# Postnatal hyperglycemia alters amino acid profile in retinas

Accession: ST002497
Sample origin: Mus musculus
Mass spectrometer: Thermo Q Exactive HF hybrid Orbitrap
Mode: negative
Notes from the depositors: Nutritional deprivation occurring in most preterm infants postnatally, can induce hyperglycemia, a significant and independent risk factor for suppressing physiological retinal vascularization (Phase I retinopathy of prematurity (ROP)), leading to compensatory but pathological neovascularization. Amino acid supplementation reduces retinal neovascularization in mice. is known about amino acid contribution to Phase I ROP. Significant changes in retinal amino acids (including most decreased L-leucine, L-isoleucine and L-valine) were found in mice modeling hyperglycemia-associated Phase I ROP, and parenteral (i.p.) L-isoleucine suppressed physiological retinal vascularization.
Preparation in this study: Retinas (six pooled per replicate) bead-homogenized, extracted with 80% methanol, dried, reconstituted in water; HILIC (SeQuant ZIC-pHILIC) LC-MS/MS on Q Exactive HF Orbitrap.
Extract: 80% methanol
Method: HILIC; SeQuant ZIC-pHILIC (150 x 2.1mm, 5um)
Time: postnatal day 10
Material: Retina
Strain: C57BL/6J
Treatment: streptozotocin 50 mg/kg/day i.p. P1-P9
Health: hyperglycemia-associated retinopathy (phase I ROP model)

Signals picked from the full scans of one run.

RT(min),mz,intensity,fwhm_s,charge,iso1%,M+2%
5.90,364.0662,1.9e4,26,-,-,-
5.90,578.1536,1.7e4,22,-,-,-
5.92,556.1721,4.1e4,25,-,-,-
5.92,218.0433,3.2e4,18,-,-,-
5.92,268.0961,2.5e4,16,-,-,-
5.94,131.0702,5.8e4,26,-,-,-
5.94,121.0283,3.9e4,25,-,-,-
5.96,136.0183,1.5e5,18,-,-,-
5.96,218.1603,4.0e4,5,-,-,-
5.96,403.1159,3.2e4,19,-,-,-
5.96,421.0910,1.8e4,15,-,-,-
5.99,223.0752,3.5e4,18,-,-,-
5.99,237.0545,1.8e4,23,-,-,-
6.01,399.1089,1.2e5,19,1,17,-
6.03,378.0724,4.0e4,10,-,-,-
6.03,121.0282,3.3e4,9,-,-,-
6.03,133.0147,2.3e4,8,-,-,-
6.03,195.0323,2.2e4,19,-,-,-
6.05,309.1123,1.0e5,21,-,-,-
6.05,391.1041,5.5e4,14,-,-,-
6.05,507.1821,4.3e4,15,1,23,-
6.05,93.0177,3.6e4,40,-,-,-
6.05,161.0080,2.4e4,20,-,-,-
6.07,110.9745,1.5e5,14,-,-,-
6.07,189.0031,7.7e4,25,-,-,-
6.07,219.0999,2.3e4,23,-,-,-
6.07,529.1641,2.0e4,14,-,-,-
6.11,146.0811,7.5e4,23,-,-,-
6.13,438.2172,3.9e4,16,-,-,-
6.13,161.0459,3.5e4,13,-,-,-
6.13,236.0922,2.3e4,28,-,-,-
6.15,281.0987,6.9e4,20,1,15,-
6.15,220.1068,4.8e4,24,-,-,-
6.15,459.1958,2.3e4,18,-,-,-
6.15,173.0458,1.9e4,9,-,-,-
6.15,196.1334,1.7e4,24,-,-,-
6.17,262.0670,8.2e4,16,1,12,-
6.17,392.0687,5.6e4,16,-,-,-
6.17,218.0449,4.6e4,18,-,-,-
6.17,322.0767,3.6e4,19,-,-,-
